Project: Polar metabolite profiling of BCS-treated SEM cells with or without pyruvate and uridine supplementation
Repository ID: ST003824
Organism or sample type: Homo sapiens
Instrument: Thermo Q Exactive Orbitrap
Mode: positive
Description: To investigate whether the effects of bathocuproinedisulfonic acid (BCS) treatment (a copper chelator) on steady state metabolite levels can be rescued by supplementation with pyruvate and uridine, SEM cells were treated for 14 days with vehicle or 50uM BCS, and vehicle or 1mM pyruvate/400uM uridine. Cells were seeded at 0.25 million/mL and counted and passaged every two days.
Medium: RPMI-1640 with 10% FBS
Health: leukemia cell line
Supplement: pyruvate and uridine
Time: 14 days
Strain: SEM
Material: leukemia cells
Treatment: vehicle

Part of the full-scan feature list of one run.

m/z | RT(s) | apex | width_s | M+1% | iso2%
148.073 | 556 | 2.1e6 | 12 | 7 | -
332.560 | 557 | 8.3e5 | 7 | 43 | -
84.044 | 559 | 9.5e6 | 10 | - | -
664.112 | 559 | 7.1e6 | 12 | 26 | 7
410.071 | 559 | 2.1e6 | 16 | 18 | -
74.023 | 559 | 1.0e6 | 6 | - | -
133.060 | 562 | 1.3e8 | 10 | 0 | 1
87.055 | 562 | 9.3e6 | 10 | 3 | -
134.064 | 562 | 6.3e6 | 9 | 1 | -
116.034 | 562 | 5.5e6 | 9 | 4 | -
90.055 | 562 | 1.8e6 | 4 | - | -
88.039 | 562 | 1.3e6 | 9 | - | -
189.196 | 562 | 7.6e5 | 10 | - | -
375.038 | 562 | 7.3e5 | 29 | - | -
493.109 | 563 | 2.5e6 | 9 | 20 | 4
134.057 | 563 | 1.0e6 | 9 | - | -
263.086 | 563 | 7.6e5 | 9 | - | -
383.037 | 565 | 6.7e6 | 32 | 12 | 3
90.055 | 565 | 3.8e6 | 7 | 2 | -
191.066 | 565 | 2.0e6 | 9 | 8 | -
382.040 | 565 | 1.6e6 | 32 | - | -
347.070 | 565 | 7.1e5 | 10 | - | -
399.010 | 566 | 1.0e6 | 34 | - | -
232.042 | 566 | 9.9e5 | 9 | 7 | -
166.070 | 566 | 8.7e5 | 10 | - | -
257.076 | 566 | 6.7e5 | 9 | - | -
224.076 | 568 | 3.3e6 | 7 | 7 | -
190.071 | 568 | 6.8e5 | 9 | - | -
162.076 | 569 | 1.1e7 | 10 | 6 | 1
104.070 | 569 | 8.0e6 | 10 | 5 | -
106.050 | 569 | 5.1e6 | 12 | 3 | -
180.086 | 569 | 3.8e6 | 12 | 6 | -
144.065 | 569 | 1.7e6 | 9 | 6 | -
87.044 | 569 | 1.5e6 | 10 | 4 | -
86.060 | 569 | 1.4e6 | 10 | - | -
361.181 | 571 | 7.2e5 | 13 | 15 | -
118.086 | 572 | 2.7e6 | 13 | 6 | -
258.109 | 575 | 9.9e5 | 7 | - | -
114.091 | 575 | 9.9e5 | 192 | - | -
110.057 | 575 | 8.3e5 | 10 | - | -
76.039 | 575 | 6.6e5 | 15 | - | -
148.060 | 577 | 1.6e8 | 7 | 6 | 1
84.044 | 577 | 1.1e7 | 13 | 4 | -
154.074 | 577 | 5.9e6 | 6 | - | -
355.066 | 578 | 1.2e6 | 16 | 12 | -
149.057 | 578 | 7.2e5 | 12 | - | -
130.050 | 580 | 8.2e7 | 12 | 5 | 1
102.055 | 580 | 7.7e6 | 10 | 4 | -
171.076 | 580 | 2.1e6 | 10 | 9 | -
136.063 | 580 | 1.7e6 | 10 | - | -
148.066 | 580 | 1.1e6 | 12 | - | -
171.149 | 580 | 1.0e6 | 124 | - | -
278.086 | 580 | 9.4e5 | 9 | 12 | -
131.033 | 580 | 9.1e5 | 10 | - | -
216.062 | 581 | 2.3e6 | 10 | 5 | -
149.063 | 582 | 1.0e7 | 13 | 2 | -
131.117 | 584 | 2.6e6 | 24 | 8 | -
124.999 | 584 | 9.4e5 | 4 | - | -
399.142 | 585 | 5.7e6 | 16 | 17 | -
156.042 | 585 | 7.9e5 | 15 | - | -
206.055 | 588 | 2.4e6 | 15 | 9 | -
339.106 | 588 | 2.3e6 | 10 | 9 | -
176.103 | 588 | 1.1e6 | 15 | 7 | -
389.119 | 588 | 6.7e5 | 9 | - | -
184.073 | 590 | 3.8e8 | 18 | 6 | 1
367.137 | 590 | 3.6e7 | 9 | 12 | 2
124.999 | 590 | 1.9e6 | 7 | 3 | -
74.096 | 590 | 1.7e6 | 40 | - | -
114.091 | 590 | 1.3e6 | 48 | - | -
139.055 | 590 | 1.2e6 | 9 | - | -
427.103 | 590 | 1.1e6 | 10 | 14 | -
185.070 | 590 | 1.1e6 | 19 | - | -
159.076 | 590 | 1.1e6 | 15 | - | -
262.050 | 591 | 9.2e6 | 19 | 4 | 3
134.044 | 591 | 2.0e6 | 10 | 9 | -
189.196 | 591 | 1.2e6 | 68 | - | -
98.983 | 591 | 7.4e5 | 18 | - | -
184.066 | 593 | 2.4e6 | 21 | - | -
688.127 | 596 | 2.8e6 | 10 | 30 | 12
166.070 | 597 | 5.8e6 | 6 | - | -
321.091 | 599 | 7.3e5 | 25 | 10 | -
505.068 | 600 | 3.9e7 | 13 | 20 | 8
508.071 | 600 | 7.1e6 | 13 | 16 | 8
527.050 | 600 | 1.1e6 | 13 | 26 | -
130.050 | 603 | 5.0e6 | 18 | - | -
477.078 | 603 | 2.6e6 | 16 | 19 | 5
147.076 | 603 | 1.3e6 | 13 | - | -
132.065 | 603 | 7.8e5 | 6 | - | -
84.044 | 603 | 7.4e5 | 13 | - | -
250.091 | 606 | 1.3e6 | 12 | 11 | -
166.070 | 608 | 3.8e7 | 10 | 5 | 1
120.065 | 608 | 8.5e5 | 13 | - | -
459.068 | 608 | 7.9e5 | 15 | 21 | -
210.060 | 609 | 2.7e6 | 13 | 6 | 2
320.059 | 609 | 2.5e6 | 13 | 11 | 2
233.026 | 609 | 9.4e5 | 12 | 7 | -
192.050 | 611 | 1.9e6 | 16 | 7 | -
428.034 | 612 | 3.0e6 | 13 | 12 | 3
608.086 | 615 | 6.2e6 | 12 | 22 | 5
138.055 | 615 | 2.4e6 | 7 | 8 | -
